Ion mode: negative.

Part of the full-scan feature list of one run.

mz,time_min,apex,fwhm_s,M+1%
272.954,0.71,7.0e2,4,-
500.916,0.71,4.0e2,3,53
273.958,0.71,2.6e2,4,-
630.870,0.71,1.6e2,3,64
532.869,0.71,1.4e2,4,-
614.895,0.71,1.2e2,3,-
746.849,0.71,9.6e1,3,-
730.868,0.71,8.3e1,3,-
534.870,0.71,7.1e1,2,-
729.870,0.71,5.5e1,3,-
288.933,0.72,4.3e2,4,23
114.986,0.72,3.0e2,5,-
402.913,0.72,3.0e2,4,37
516.890,0.72,3.0e2,3,-
386.935,0.72,2.5e2,4,-
174.954,0.72,2.4e2,5,-
518.889,0.72,1.7e2,3,-
517.895,0.72,1.7e2,3,-
388.934,0.72,1.3e2,3,-
616.891,0.72,1.2e2,3,-
418.890,0.72,1.1e2,4,-
304.912,0.72,9.4e1,4,-
646.845,0.72,8.0e1,4,66
115.987,0.72,6.4e1,4,-
275.959,0.72,5.7e1,4,-
116.986,0.72,5.5e1,5,-
520.884,0.72,5.2e1,2,-
761.833,0.72,5.2e1,2,-
426.908,0.72,5.1e1,3,-
115.991,0.73,5.6e1,5,-
244.958,0.73,5.0e1,4,-
158.974,0.76,7.7e2,6,20
242.937,0.76,7.6e2,2,-
326.898,0.76,6.3e2,2,-
145.929,0.76,6.8e1,4,-
1136.493,0.77,2.0e2,3,-
328.897,0.77,1.7e2,2,-
296.877,0.78,1.4e3,4,-
380.838,0.78,1.1e3,3,-
548.759,0.78,1.0e3,3,-
464.798,0.78,8.9e2,3,-
632.719,0.78,7.9e2,2,-
716.682,0.78,7.3e2,2,-
800.641,0.78,6.5e2,3,-
884.601,0.78,5.0e2,2,-
634.721,0.78,5.0e2,3,-
802.641,0.78,5.0e2,2,-
718.680,0.78,4.8e2,2,-
550.760,0.78,4.7e2,3,-
886.601,0.78,4.2e2,2,-
382.838,0.78,3.9e2,3,-
466.797,0.78,3.8e2,3,-
968.563,0.78,3.7e2,2,-
298.879,0.78,3.7e2,4,-
1052.529,0.78,3.0e2,2,-
1306.413,0.78,2.7e2,2,-
1390.376,0.78,2.5e2,2,-
1305.406,0.78,1.3e2,3,-
1221.437,0.78,1.2e2,3,-
214.917,0.78,7.6e1,3,-
212.918,0.79,4.9e2,4,-
112.985,0.79,1.2e2,3,-
297.886,0.79,7.8e1,3,-
128.956,0.79,2.6e3,4,-
806.597,0.79,1.0e3,2,-
808.596,0.79,7.6e2,2,-
890.557,0.79,7.3e2,2,-
470.755,0.79,6.5e2,3,-
554.716,0.79,5.9e2,3,-
892.560,0.79,5.6e2,2,-
974.522,0.79,4.3e2,2,-
724.636,0.79,4.2e2,2,-
640.674,0.79,3.5e2,3,-
1060.485,0.79,3.3e2,2,-
556.714,0.79,2.8e2,2,-
1142.451,0.79,2.5e2,2,-
302.834,0.80,7.5e2,3,-
130.957,0.80,2.6e2,4,-
220.874,0.80,1.2e2,2,-
129.963,0.80,9.2e1,4,-
257.065,0.81,3.4e2,3,-
676.865,0.81,8.2e1,2,-
844.783,0.81,6.7e1,3,-
173.101,0.82,6.8e2,3,-
131.080,0.82,2.5e2,4,-
104.032,0.83,9.1e2,2,-
341.108,0.83,5.9e1,2,-
145.057,0.84,1.2e3,2,-
132.028,0.84,9.0e2,2,-
108.902,0.84,3.9e2,2,-
127.048,0.84,2.4e2,2,-
333.056,0.84,2.2e2,3,-
377.082,0.84,1.3e2,2,-
242.052,0.85,6.5e2,2,-
208.056,0.85,3.7e2,2,-
135.921,0.85,2.2e2,2,-
162.937,0.85,1.3e3,2,-
197.915,0.85,1.9e2,6,-
336.816,0.85,9.9e1,2,-
472.748,0.85,7.3e1,2,-
195.050,0.86,9.7e1,5,-
102.055,0.87,6.8e1,3,-
107.992,0.87,6.4e1,5,-
602.998,0.88,1.5e2,5,23
165.038,0.88,7.0e1,5,-
478.135,0.90,1.9e2,2,-
513.114,0.90,1.8e2,3,-
135.027,0.90,9.3e1,4,-
126.907,0.90,6.7e1,5,-
318.735,0.91,7.7e1,3,-
565.040,0.92,5.7e2,14,-
606.065,0.92,1.6e2,5,-
316.738,0.92,1.6e2,4,-
575.003,0.93,2.4e2,4,-
232.885,0.93,2.0e2,11,-
262.055,0.93,1.8e2,3,-
267.069,0.93,9.4e1,2,-
945.107,0.93,7.8e1,6,-
439.070,0.94,3.6e3,2,-
781.190,0.94,1.4e3,2,26
341.101,0.94,1.3e3,3,-
377.079,0.94,9.9e2,4,-
1161.253,0.94,7.4e2,2,-
1503.364,0.94,3.2e2,2,-
917.117,0.94,1.8e2,4,-
820.139,0.94,1.7e2,3,56
1164.256,0.94,9.6e1,2,-
135.921,0.94,6.8e1,4,-
194.929,0.94,6.4e1,2,-
422.016,0.95,2.0e3,2,-
601.122,0.95,2.0e3,2,18
566.147,0.95,1.7e3,3,23
683.215,0.95,7.4e2,2,-
503.155,0.95,6.5e2,3,18
175.022,0.95,5.8e2,4,-
376.033,0.95,5.5e2,3,-
943.242,0.95,4.9e2,2,-
337.073,0.95,4.8e2,3,-
539.132,0.95,4.0e2,3,-
424.019,0.95,3.9e2,3,-
209.063,0.95,3.8e2,2,-
379.078,0.95,3.5e2,4,-
242.075,0.95,3.4e2,2,-
1323.306,0.95,3.4e2,2,-
423.027,0.95,3.4e2,3,-
1123.305,0.95,3.3e2,2,-
342.109,0.95,3.0e2,3,-
189.003,0.95,2.9e2,2,-
405.105,0.95,2.9e2,3,-
179.054,0.95,2.3e2,3,-
531.115,0.95,2.2e2,3,-
1004.206,0.95,1.8e2,2,43
541.128,0.95,1.6e2,3,-
643.164,0.95,1.4e2,3,-
736.127,0.95,8.1e1,2,-
323.026,0.95,7.7e1,6,-
261.071,0.95,6.3e1,6,-
535.032,0.95,5.9e1,12,-
835.108,0.95,5.5e1,2,-
115.002,0.96,2.1e2,6,-
557.945,0.96,9.7e1,3,-
117.019,0.96,5.2e1,5,-
540.045,0.96,1.9e2,3,-
306.071,0.96,8.4e1,4,-
477.024,0.96,7.5e1,8,-
957.063,0.96,6.5e1,4,-
491.986,0.97,5.4e1,11,-
133.012,0.98,2.3e2,10,-
612.953,1.01,8.1e1,6,-
602.992,1.01,7.4e1,9,-
566.043,1.03,1.1e2,8,-
142.997,1.09,7.4e1,18,-
376.031,1.10,6.1e1,6,-
503.155,1.17,2.9e2,5,20
341.108,1.18,6.3e1,7,-
306.074,1.19,2.1e2,8,-
493.948,1.21,8.4e1,18,-
424.019,1.30,2.1e2,3,15
422.016,1.31,1.4e3,2,-
423.026,1.31,2.4e2,2,-
819.000,1.31,1.6e2,2,-
781.049,1.31,6.4e1,3,-
297.117,1.32,6.9e1,2,-
565.038,1.33,8.0e1,6,-
337.074,1.34,1.1e2,5,-
1114.024,1.34,5.0e1,3,55
362.027,1.35,8.2e1,12,-
868.940,1.35,5.8e1,7,-
1153.992,1.35,5.2e1,8,-
755.006,1.36,1.9e3,11,25
248.846,1.36,7.9e1,7,-
1134.005,1.36,5.4e1,4,47
358.472,1.37,2.2e2,6,-
1128.998,1.37,9.2e1,7,-
438.978,1.37,4.9e1,7,-
358.592,1.38,2.4e2,6,-
1130.005,1.39,2.3e2,6,52
690.008,1.39,9.3e1,10,-
759.002,1.39,8.7e1,27,-
1151.996,1.39,8.2e1,9,49
